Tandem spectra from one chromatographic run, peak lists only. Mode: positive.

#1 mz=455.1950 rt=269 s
455.194: 100;
338.886: 14;
388.866: 13;
385.693: 12;
358.970: 11;
407.196: 11;
265.057: 10;
419.843: 10;
363.892: 10;
435.162: 10;
238.060: 10;
155.072: 10;
290.939: 10;
310.859: 9;
314.860: 9;
264.905: 9;
332.160: 9;
334.879: 9;
315.873: 9;
352.831: 9;
102.093: 9;
274.903: 8

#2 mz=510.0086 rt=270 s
388.894: 100;
409.336: 85;
397.702: 83;
313.208: 82;
376.718: 79;
396.846: 74;
390.138: 72;
384.089: 71;
429.456: 71;
432.956: 70;
443.346: 70;
333.904: 68;
498.748: 68;
441.838: 67;
338.893: 65;
353.883: 63;
454.813: 63;
102.054: 62;
187.119: 62;
389.895: 61;
494.720: 60;
394.856: 58

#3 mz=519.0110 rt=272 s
498.501: 100;
442.489: 68;
507.504: 45;
451.508: 42;
480.489: 38;
499.001: 31;
424.870: 31;
433.988: 31;
394.202: 30;
135.018: 25;
490.008: 25;
406.903: 25;
120.084: 23;
414.879: 23;
489.502: 23;
505.504: 23;
484.504: 22;
410.149: 21;
451.988: 21;
443.480: 20;
452.502: 20;
421.901: 19

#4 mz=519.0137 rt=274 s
498.497: 100;
442.483: 73;
427.281: 48;
507.534: 46;
480.476: 45;
418.845: 44;
337.843: 40;
424.484: 40;
451.505: 37;
507.995: 37;
160.043: 36;
395.487: 36;
404.498: 34;
424.976: 33;
229.118: 32;
385.869: 32;
427.849: 32;
458.202: 32;
443.002: 31;
408.833: 31;
413.797: 31;
471.909: 31

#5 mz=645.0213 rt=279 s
645.024: 100;
559.263: 54;
536.753: 52;
523.515: 51;
536.794: 49;
581.790: 49;
119.089: 43;
485.017: 43;
495.820: 43;
541.781: 43;
401.211: 42;
593.261: 41;
499.250: 38;
368.898: 37;
610.712: 37;
492.792: 37;
572.281: 35;
516.807: 35;
604.756: 35;
419.969: 34;
565.758: 34;
229.130: 33

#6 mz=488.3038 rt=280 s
488.307: 100;
428.852: 8;
294.903: 8;
413.263: 7;
470.289: 7;
471.302: 6;
334.875: 5;
363.881: 5;
404.862: 5;
312.912: 5;
330.925: 5;
313.914: 4;
348.902: 4;
200.068: 4;
428.884: 4;
212.910: 4;
340.867: 4;
318.904: 4;
403.462: 4;
345.816: 4;
319.163: 4;
369.889: 4

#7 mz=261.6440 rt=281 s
236.949: 100;
200.929: 62;
198.959: 45;
164.960: 33;
229.917: 30;
163.965: 28;
124.972: 27;
194.908: 27;
221.924: 26;
191.932: 26;
254.200: 26;
209.128: 24;
260.136: 24;
179.894: 24;
237.949: 23;
182.907: 23;
185.134: 23;
218.941: 23;
233.932: 23;
237.977: 23;
195.926: 22;
219.916: 20

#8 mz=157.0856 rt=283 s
134.945: 100;
124.974: 56;
133.980: 48;
90.947: 47;
97.973: 42;
142.987: 41;
152.953: 39;
108.963: 37;
122.948: 35;
120.942: 27;
145.118: 24;
135.828: 17;
154.961: 16;
106.968: 11

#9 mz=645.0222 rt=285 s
481.150: 100;
476.929: 92;
645.015: 92;
477.846: 80;
481.862: 74;
135.008: 69;
300.170: 69;
504.811: 67;
585.718: 67;
445.317: 65;
529.543: 65;
548.920: 64;
543.840: 61;
542.263: 60;
604.805: 58;
261.956: 57;
291.119: 56;
559.301: 56;
589.791: 56;
120.086: 55;
137.056: 54;
203.139: 54

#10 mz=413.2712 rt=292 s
370.887: 100;
290.900: 63;
292.903: 52;
314.855: 50;
351.871: 47;
368.867: 43;
352.880: 43;
368.895: 42;
260.910: 42;
332.864: 42;
350.890: 40;
316.855: 39;
336.913: 38;
302.883: 38;
102.965: 37;
302.156: 36;
173.117: 35;
141.000: 32;
340.878: 32;
280.895: 30;
302.935: 30;
315.318: 30

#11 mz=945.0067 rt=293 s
945.010: 100;
135.004: 42;
571.643: 37;
176.097: 36;
322.150: 33;
492.757: 31;
243.116: 31;
941.866: 30;
827.297: 30;
441.826: 29;
372.016: 28;
166.081: 26;
384.186: 26;
707.357: 25;
707.928: 25;
815.120: 25;
294.115: 24;
814.155: 24;
338.161: 24;
624.775: 24;
791.666: 24;
492.222: 23

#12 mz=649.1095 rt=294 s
245.133: 100;
217.139: 60;
226.136: 38;
545.284: 35;
132.103: 32;
422.719: 32;
567.606: 31;
607.314: 30;
538.793: 29;
525.931: 29;
110.071: 28;
254.146: 27;
448.987: 27;
584.770: 26;
104.053: 25;
574.786: 25;
202.128: 24;
512.319: 24;
646.034: 24;
563.295: 23;
515.785: 23;
568.840: 23

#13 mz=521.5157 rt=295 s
498.494: 100;
480.494: 58;
424.483: 52;
507.502: 40;
442.493: 35;
454.499: 35;
395.990: 30;
507.536: 26;
445.927: 25;
396.105: 24;
434.477: 23;
373.942: 23;
386.472: 23;
407.831: 23;
433.495: 22;
469.828: 22;
451.507: 22;
480.993: 22;
480.146: 21;
168.982: 20;
341.239: 20;
473.956: 20

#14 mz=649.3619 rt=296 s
217.139: 100;
245.134: 67;
363.194: 65;
501.788: 62;
356.166: 50;
441.855: 50;
556.612: 50;
429.456: 49;
572.836: 48;
315.183: 47;
623.417: 43;
346.190: 42;
326.163: 41;
420.341: 41;
462.258: 41;
560.761: 41;
533.301: 40;
129.104: 38;
219.137: 37;
365.135: 37;
594.799: 37;
504.797: 36

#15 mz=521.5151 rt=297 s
480.480: 100;
395.486: 83;
507.501: 56;
498.509: 55;
424.481: 46;
413.485: 41;
458.517: 36;
312.891: 34;
331.896: 34;
432.484: 32;
460.505: 32;
432.791: 31;
499.008: 31;
427.870: 30;
497.482: 30;
430.847: 30;
409.859: 28;
411.360: 28;
418.055: 28;
433.488: 28;
451.503: 28;
519.838: 27

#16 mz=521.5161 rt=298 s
442.491: 100;
507.506: 75;
498.983: 60;
424.474: 53;
451.504: 47;
432.867: 46;
480.487: 46;
509.521: 36;
336.922: 35;
499.508: 35;
498.507: 35;
426.714: 34;
500.509: 32;
150.968: 32;
381.869: 32;
427.874: 32;
296.184: 31;
462.857: 31;
444.004: 31;
419.407: 30;
320.398: 30;
376.973: 30

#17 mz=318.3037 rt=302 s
150.113: 100;
132.105: 68;
274.271: 44;
194.915: 29;
269.922: 29;
297.896: 29;
151.113: 28;
214.927: 28;
260.897: 26;
310.923: 25;
230.936: 25;
134.942: 24;
106.082: 23;
115.084: 23;
133.112: 22;
200.910: 21;
232.941: 21;
272.260: 21;
254.937: 21;
160.041: 20;
236.928: 20;
114.093: 20

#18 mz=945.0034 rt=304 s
945.005: 100;
796.680: 53;
196.953: 46;
703.741: 45;
780.123: 44;
158.048: 42;
187.111: 40;
753.730: 40;
475.748: 38;
753.675: 38;
850.189: 36;
203.128: 32;
681.778: 32;
820.955: 28;
310.109: 27;
485.245: 27;
754.702: 26;
680.874: 25;
783.684: 25;
764.988: 24;
622.796: 23;
695.660: 20

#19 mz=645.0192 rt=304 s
108.967: 100;
486.807: 100;
369.127: 91;
135.006: 87;
536.776: 87;
546.479: 87;
456.831: 86;
493.230: 83;
81.958: 79;
413.271: 79;
553.841: 74;
591.401: 74;
223.016: 71;
525.767: 71;
516.929: 66;
274.036: 64;
512.261: 63;
518.786: 63;
577.769: 63;
464.829: 61;
505.871: 60;
418.767: 59

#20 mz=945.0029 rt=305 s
945.004: 100;
761.678: 56;
412.232: 50;
788.707: 45;
850.660: 45;
861.817: 45;
711.661: 44;
819.917: 41;
478.277: 37;
749.692: 37;
821.662: 37;
159.083: 36;
642.816: 34;
785.691: 33;
203.122: 29;
887.034: 29;
901.412: 29;
692.792: 28;
817.674: 27;
790.686: 24;
937.096: 24;
769.172: 21

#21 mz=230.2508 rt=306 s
158.975: 100;
194.909: 73;
201.948: 58;
134.115: 54;
191.944: 52;
183.942: 50;
186.928: 48;
164.921: 45;
122.971: 44;
163.030: 41;
118.922: 41;
168.930: 41;
175.069: 41;
147.927: 40;
193.051: 40;
128.984: 39;
203.943: 39;
210.911: 39;
160.907: 38;
114.917: 36;
212.923: 36;
176.938: 35

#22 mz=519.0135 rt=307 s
442.493: 100;
507.503: 92;
498.508: 79;
451.493: 61;
454.830: 55;
395.982: 46;
406.333: 44;
253.962: 42;
169.103: 42;
335.119: 40;
460.488: 40;
439.019: 39;
399.335: 34;
449.801: 34;
303.066: 32;
396.862: 32;
407.819: 32;
424.480: 32;
432.484: 32;
355.209: 32;
387.866: 32;
462.829: 32

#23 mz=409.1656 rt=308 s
409.171: 100;
274.897: 53;
332.874: 47;
368.899: 47;
330.378: 44;
344.382: 41;
387.854: 39;
331.849: 39;
271.846: 38;
334.870: 37;
361.928: 37;
321.386: 36;
328.906: 36;
342.854: 35;
323.247: 34;
288.889: 33;
317.885: 33;
313.895: 32;
314.859: 32;
352.866: 32;
267.164: 31;
343.242: 31

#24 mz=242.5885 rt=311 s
230.932: 100;
105.070: 99;
160.991: 84;
186.950: 59;
208.941: 56;
140.146: 53;
91.055: 51;
112.961: 51;
203.919: 51;
181.915: 49;
140.958: 48;
165.000: 48;
194.961: 48;
212.913: 47;
199.997: 45;
200.947: 45;
110.971: 44;
162.046: 44;
220.938: 44;
127.010: 43;
134.945: 42;
155.000: 41

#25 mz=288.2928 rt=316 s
106.086: 100;
288.295: 58;
236.965: 39;
225.945: 38;
218.946: 37;
224.914: 36;
239.941: 33;
102.996: 31;
179.006: 31;
243.253: 31;
260.926: 31;
107.101: 31;
156.092: 31;
244.937: 31;
201.956: 30;
182.936: 29;
216.943: 29;
241.898: 28;
130.062: 27;
160.926: 26;
237.094: 26;
265.920: 26

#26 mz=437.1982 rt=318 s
437.193: 100;
175.939: 36;
344.349: 35;
332.848: 33;
325.233: 32;
360.382: 32;
330.857: 31;
311.885: 31;
384.873: 31;
233.939: 30;
272.884: 29;
394.486: 28;
243.209: 28;
299.846: 28;
313.856: 28;
314.205: 28;
331.211: 28;
359.200: 28;
97.994: 27;
330.375: 27;
348.862: 27;
351.808: 27

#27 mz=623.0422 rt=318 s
623.047: 100;
477.997: 68;
483.331: 35;
540.010: 35;
461.796: 33;
487.237: 30;
295.899: 30;
49.018: 29;
492.832: 29;
125.991: 28;
430.851: 28;
174.090: 28;
524.741: 28;
531.813: 28;
244.929: 26;
491.896: 26;
438.223: 26;
478.852: 26;
353.961: 25;
371.955: 25;
509.306: 25;
567.317: 25

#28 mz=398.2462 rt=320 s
398.246: 100;
337.898: 11;
328.886: 10;
248.944: 9;
290.897: 9;
282.856: 9;
359.879: 9;
267.041: 9;
293.907: 9;
334.864: 8;
286.887: 8;
314.862: 8;
357.388: 8;
129.101: 8;
175.944: 8;
299.908: 8;
340.901: 8;
354.917: 8;
270.886: 7;
311.878: 7;
343.987: 7;
320.876: 7

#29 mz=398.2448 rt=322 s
398.245: 100;
318.892: 61;
355.892: 39;
310.666: 36;
131.978: 35;
271.856: 34;
357.862: 34;
285.863: 33;
319.896: 33;
359.872: 33;
243.871: 32;
394.356: 32;
110.006: 31;
218.095: 30;
272.904: 29;
304.900: 29;
306.900: 29;
205.107: 28;
283.053: 28;
326.404: 28;
391.976: 28;
351.909: 27

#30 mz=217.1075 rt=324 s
201.947: 100;
152.949: 95;
192.942: 95;
159.963: 91;
173.935: 91;
217.105: 88;
164.926: 87;
206.938: 84;
161.054: 79;
200.000: 76;
177.142: 75;
187.936: 75;
150.011: 74;
134.940: 71;
191.949: 71;
181.985: 70;
112.990: 67;
126.953: 67;
198.915: 62;
213.084: 62;
120.084: 61;
158.975: 61

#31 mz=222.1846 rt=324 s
134.945: 100;
140.960: 79;
116.932: 67;
198.955: 47;
138.964: 46;
152.953: 42;
170.964: 42;
158.975: 39;
176.978: 39;
191.938: 39;
141.963: 39;
162.941: 39;
150.954: 35;
156.981: 35;
173.933: 34;
163.939: 33;
122.953: 33;
151.909: 33;
203.963: 32;
114.917: 31;
135.940: 30;
127.885: 28

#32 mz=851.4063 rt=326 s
437.196: 100;
438.201: 40;
439.212: 21;
437.340: 21;
728.720: 21;
422.252: 20;
494.813: 20;
235.106: 19;
406.201: 19;
695.267: 19;
111.076: 18;
847.968: 18;
733.207: 18;
719.706: 18;
315.042: 17;
709.762: 16;
231.159: 15;
808.990: 15;
435.291: 15;
644.018: 15;
808.042: 14;
807.996: 14

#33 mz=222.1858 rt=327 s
158.973: 100;
140.959: 70;
170.965: 69;
134.943: 52;
176.985: 39;
119.089: 35;
190.925: 35;
195.918: 32;
111.950: 31;
97.969: 31;
149.028: 30;
186.928: 30;
91.057: 29;
155.918: 29;
116.937: 28;
197.926: 28;
168.904: 27;
122.949: 26;
208.910: 25;
156.974: 24;
127.939: 23;
121.032: 23

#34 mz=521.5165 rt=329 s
498.501: 100;
507.511: 97;
442.489: 68;
395.488: 55;
508.012: 54;
395.996: 49;
440.780: 49;
469.000: 48;
404.891: 47;
430.864: 47;
451.494: 47;
499.001: 47;
460.326: 45;
368.982: 44;
424.976: 43;
472.848: 43;
498.570: 43;
451.995: 42;
476.845: 42;
480.984: 42;
423.472: 41;
489.994: 41

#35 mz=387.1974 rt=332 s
175.016: 100;
275.071: 21;
331.138: 17;
227.047: 16;
228.054: 16;
231.079: 15;
181.028: 12;
174.953: 12;
279.895: 11;
301.910: 10;
269.917: 10;
341.268: 9;
135.001: 9;
177.028: 9;
352.876: 9;
101.062: 9;
310.919: 9;
308.919: 9;
185.907: 9;
304.906: 9;
316.862: 9;
334.856: 8

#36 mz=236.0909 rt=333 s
152.953: 100;
200.944: 79;
164.925: 74;
135.083: 55;
144.948: 47;
224.920: 45;
195.921: 43;
145.954: 41;
217.919: 41;
187.917: 40;
182.936: 39;
173.991: 38;
185.942: 38;
110.977: 38;
180.904: 38;
194.952: 38;
101.952: 37;
157.920: 37;
107.085: 36;
130.010: 36;
99.992: 33;
149.026: 32

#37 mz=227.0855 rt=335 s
144.001: 100;
186.966: 69;
155.918: 66;
176.930: 64;
138.094: 58;
155.985: 58;
101.950: 58;
191.043: 57;
190.949: 56;
116.955: 53;
188.972: 53;
204.928: 53;
174.950: 52;
200.950: 52;
159.060: 51;
98.959: 49;
182.940: 49;
122.030: 48;
178.982: 48;
197.056: 48;
158.975: 47;
125.986: 46

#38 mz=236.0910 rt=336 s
135.084: 100;
107.086: 61;
110.978: 52;
178.067: 38;
114.036: 37;
127.005: 37;
141.040: 36;
131.085: 35;
191.963: 34;
156.000: 34;
137.084: 33;
191.037: 32;
119.091: 31;
123.042: 31;
158.997: 31;
203.875: 31;
152.948: 30;
114.973: 29;
151.110: 29;
161.960: 29;
198.928: 29;
200.927: 29

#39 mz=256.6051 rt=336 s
107.088: 100;
234.948: 76;
119.088: 51;
136.086: 45;
140.987: 41;
135.082: 40;
128.988: 39;
216.928: 39;
156.946: 38;
198.920: 38;
98.975: 35;
158.996: 34;
142.980: 31;
185.018: 31;
110.974: 30;
160.049: 29;
87.018: 28;
123.040: 28;
177.095: 27;
240.940: 27;
133.064: 27;
136.992: 27

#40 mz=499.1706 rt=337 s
437.197: 100;
453.162: 89;
124.993: 83;
277.081: 71;
185.016: 70;
143.005: 62;
307.091: 54;
233.052: 52;
471.173: 50;
295.089: 47;
454.174: 42;
247.069: 42;
499.172: 41;
365.095: 39;
319.089: 37;
229.060: 32;
355.115: 31;
356.136: 30;
439.201: 27;
421.255: 26;
388.360: 25;
193.056: 25

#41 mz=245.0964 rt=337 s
135.082: 100;
107.086: 53;
155.055: 37;
147.932: 37;
222.933: 36;
230.935: 36;
97.992: 35;
128.988: 35;
111.017: 33;
215.146: 33;
209.941: 33;
131.003: 32;
140.054: 31;
159.001: 30;
125.023: 30;
178.055: 30;
223.921: 29;
170.998: 29;
213.936: 29;
133.043: 28;
136.088: 28;
194.916: 28

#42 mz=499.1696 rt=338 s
437.197: 100;
438.200: 73;
300.888: 55;
124.991: 51;
185.015: 46;
453.168: 41;
439.217: 39;
361.830: 36;
276.125: 34;
231.015: 32;
171.008: 30;
277.073: 30;
142.999: 30;
200.958: 30;
227.062: 29;
120.092: 29;
248.066: 29;
281.926: 29;
313.204: 29;
155.005: 28;
471.173: 28;
252.916: 28

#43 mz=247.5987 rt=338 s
135.082: 100;
110.978: 52;
107.087: 46;
128.990: 35;
136.088: 28;
159.004: 21;
123.037: 21;
191.930: 21;
161.133: 20;
228.922: 20;
169.062: 20;
108.088: 19;
150.045: 19;
232.962: 19;
222.945: 18;
223.147: 18;
124.994: 18;
195.915: 18;
212.923: 18;
98.978: 18;
138.057: 17;
144.938: 17

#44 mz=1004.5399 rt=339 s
414.173: 100;
283.134: 61;
944.998: 26;
943.999: 24;
513.255: 22;
415.181: 20;
880.349: 16;
104.053: 15;
582.241: 14;
295.118: 14;
266.108: 13;
416.177: 12;
231.119: 11;
368.180: 11;
808.181: 11;
394.178: 11;
999.543: 11;
871.949: 11;
265.135: 10;
823.963: 10;
922.072: 10;
929.751: 10

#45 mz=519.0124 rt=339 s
480.490: 100;
442.487: 71;
471.166: 42;
397.984: 41;
402.080: 40;
438.194: 40;
437.201: 39;
286.035: 37;
355.070: 37;
483.803: 37;
311.042: 36;
433.433: 35;
490.000: 35;
265.080: 34;
368.960: 34;
402.887: 34;
452.829: 34;
184.074: 33;
426.845: 33;
507.511: 33;
398.862: 33;
452.960: 33

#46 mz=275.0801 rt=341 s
135.082: 100;
169.053: 92;
107.085: 88;
147.042: 72;
194.940: 60;
198.963: 57;
134.945: 50;
210.951: 50;
254.069: 50;
119.091: 43;
181.078: 43;
198.927: 40;
212.938: 40;
213.931: 40;
182.931: 39;
203.923: 39;
108.090: 37;
140.019: 37;
248.946: 37;
178.059: 36;
272.940: 36;
214.919: 36

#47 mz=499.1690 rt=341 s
365.096: 100;
233.054: 78;
438.197: 76;
235.068: 69;
265.075: 67;
437.200: 66;
439.201: 62;
333.838: 60;
472.199: 59;
143.000: 55;
275.071: 54;
389.321: 54;
433.864: 54;
277.078: 53;
136.993: 52;
335.969: 50;
328.363: 49;
365.135: 49;
279.885: 47;
259.064: 46;
399.148: 46;
405.331: 45

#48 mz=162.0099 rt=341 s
146.086: 100;
142.985: 96;
124.976: 57;
115.970: 54;
120.086: 49;
133.980: 49;
124.961: 49;
152.953: 48;
138.953: 46;
134.096: 45;
97.957: 42;
101.952: 42;
140.033: 41;
141.945: 41;
116.935: 40;
135.107: 38;
147.091: 38;
122.024: 34;
120.940: 33;
120.027: 32;
124.992: 32;
115.056: 29

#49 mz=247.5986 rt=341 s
135.081: 100;
107.085: 58;
127.009: 41;
155.006: 37;
213.939: 30;
201.954: 30;
108.965: 26;
165.950: 26;
192.940: 26;
196.911: 26;
100.990: 25;
182.938: 25;
204.919: 25;
136.088: 24;
191.939: 24;
184.947: 23;
133.064: 22;
169.057: 22;
178.062: 22;
202.969: 22;
151.055: 21;
119.091: 21

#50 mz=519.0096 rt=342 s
451.497: 100;
184.072: 62;
452.865: 62;
442.502: 61;
433.491: 51;
480.488: 49;
457.520: 46;
213.125: 44;
415.378: 44;
434.096: 44;
507.501: 41;
389.710: 40;
255.124: 39;
424.474: 39;
455.857: 39;
345.091: 38;
197.126: 36;
392.879: 36;
516.169: 36;
517.141: 35;
410.827: 34;
455.806: 34

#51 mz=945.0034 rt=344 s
945.001: 100;
820.185: 42;
204.105: 38;
772.675: 37;
447.344: 36;
433.201: 36;
732.227: 36;
759.691: 34;
774.729: 33;
737.379: 32;
865.982: 30;
787.092: 29;
844.593: 29;
783.328: 28;
322.271: 28;
667.537: 27;
642.766: 25;
486.868: 24;
939.479: 24;
438.206: 23;
870.586: 23;
472.229: 22

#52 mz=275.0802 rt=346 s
135.082: 100;
160.053: 40;
128.987: 32;
185.917: 31;
169.051: 30;
180.952: 28;
225.024: 23;
191.082: 22;
147.040: 21;
124.999: 21;
142.999: 20;
143.951: 20;
119.089: 19;
239.940: 19;
223.003: 19;
134.944: 19;
262.926: 19;
146.975: 18;
156.045: 18;
179.942: 18;
204.936: 18;
207.018: 18

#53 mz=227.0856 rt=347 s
135.083: 100;
107.087: 83;
169.054: 50;
136.991: 40;
206.932: 40;
182.939: 37;
200.950: 37;
184.972: 32;
134.941: 31;
96.024: 30;
156.976: 30;
121.102: 30;
161.062: 29;
168.912: 29;
155.943: 28;
88.955: 28;
202.992: 28;
114.032: 27;
139.991: 27;
171.975: 26;
101.951: 26;
110.976: 26

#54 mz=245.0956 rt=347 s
135.083: 100;
107.086: 53;
110.976: 28;
155.004: 28;
185.013: 27;
191.039: 21;
122.022: 20;
98.975: 20;
133.088: 19;
128.984: 19;
177.060: 18;
181.067: 18;
116.006: 18;
160.989: 18;
87.016: 16;
114.036: 16;
123.035: 16;
124.992: 16;
169.058: 16;
200.936: 16;
210.930: 16;
156.931: 16

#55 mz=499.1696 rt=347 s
365.095: 100;
231.017: 100;
337.099: 89;
185.012: 81;
471.177: 67;
319.088: 64;
155.004: 62;
110.976: 61;
229.053: 61;
235.063: 56;
293.079: 56;
437.195: 53;
98.980: 52;
247.056: 52;
263.061: 51;
144.986: 48;
289.078: 44;
173.015: 43;
286.961: 42;
216.044: 40;
251.063: 40;
259.067: 40

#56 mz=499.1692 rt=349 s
453.164: 100;
233.051: 96;
251.058: 80;
293.069: 77;
140.987: 65;
161.019: 60;
319.087: 58;
454.166: 58;
231.020: 58;
325.112: 58;
247.070: 57;
269.067: 53;
263.053: 49;
275.063: 49;
383.109: 45;
215.038: 43;
427.326: 40;
154.999: 39;
241.051: 39;
375.884: 39;
257.967: 36;
431.930: 34

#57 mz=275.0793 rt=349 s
135.082: 100;
107.086: 92;
234.949: 54;
185.015: 49;
134.947: 48;
158.997: 46;
175.074: 40;
227.098: 39;
191.029: 36;
147.045: 35;
169.050: 35;
160.047: 35;
197.090: 35;
162.945: 34;
227.017: 33;
211.926: 33;
273.167: 33;
232.010: 32;
253.928: 32;
110.977: 31;
239.003: 31;
240.943: 31

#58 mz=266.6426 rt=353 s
135.083: 100;
169.056: 37;
104.110: 32;
107.086: 30;
196.972: 25;
180.954: 24;
184.090: 22;
189.936: 22;
116.992: 22;
118.922: 22;
147.040: 22;
150.043: 21;
115.028: 21;
230.125: 21;
239.937: 21;
136.065: 20;
244.932: 20;
230.938: 19;
203.912: 19;
216.968: 19;
128.991: 18;
180.931: 18

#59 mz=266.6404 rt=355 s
135.081: 100;
169.051: 58;
160.049: 49;
133.067: 44;
180.962: 40;
185.016: 35;
107.086: 34;
124.994: 31;
210.968: 27;
203.027: 25;
229.953: 25;
244.938: 25;
203.134: 24;
91.057: 23;
137.996: 22;
147.038: 22;
181.078: 22;
184.079: 22;
200.953: 22;
102.014: 22;
167.001: 21;
177.025: 21

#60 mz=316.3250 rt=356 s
316.328: 100;
270.889: 53;
238.896: 52;
131.966: 52;
269.930: 48;
106.089: 48;
143.135: 44;
298.314: 44;
230.947: 43;
108.094: 43;
185.061: 42;
268.170: 42;
299.901: 42;
206.887: 41;
214.915: 40;
226.912: 40;
165.041: 39;
114.029: 38;
176.943: 38;
186.110: 38;
186.920: 38;
237.931: 38

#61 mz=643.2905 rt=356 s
643.291: 100;
283.018: 84;
506.614: 76;
519.489: 74;
357.068: 63;
105.115: 57;
578.880: 53;
437.212: 51;
361.270: 47;
265.012: 46;
305.945: 46;
463.228: 46;
313.211: 45;
464.258: 44;
501.842: 44;
468.858: 43;
538.110: 43;
486.815: 42;
470.864: 41;
506.794: 41;
529.809: 41;
624.188: 41

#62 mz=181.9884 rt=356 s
140.962: 100;
133.982: 98;
101.948: 93;
122.952: 82;
116.935: 68;
130.955: 49;
176.980: 49;
138.966: 48;
115.967: 45;
106.961: 43;
151.027: 43;
152.954: 40;
120.956: 39;
158.971: 37;
142.988: 35;
170.964: 34;
174.982: 34;
134.939: 29;
175.965: 12;
161.117: 11

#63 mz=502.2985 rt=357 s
361.276: 100;
133.103: 62;
337.266: 47;
121.103: 45;
119.087: 44;
330.282: 41;
437.211: 41;
454.185: 33;
388.921: 32;
146.028: 32;
272.004: 32;
173.133: 31;
249.048: 31;
251.062: 31;
471.166: 30;
428.854: 30;
455.237: 29;
131.088: 28;
362.283: 28;
435.179: 28;
205.161: 27;
125.094: 27

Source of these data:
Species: Homo sapiens
MS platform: maXis
Preparation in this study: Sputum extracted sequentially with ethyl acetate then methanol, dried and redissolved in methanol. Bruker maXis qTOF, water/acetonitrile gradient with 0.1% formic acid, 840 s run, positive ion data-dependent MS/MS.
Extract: ethyl acetate then methanol
Method: Bruker maXis qTOF, positive mode, LC-MS/MS
Clinical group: cystic fibrosis
Material: sputum
Project: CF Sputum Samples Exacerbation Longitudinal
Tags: cystic fibrosis, sputum
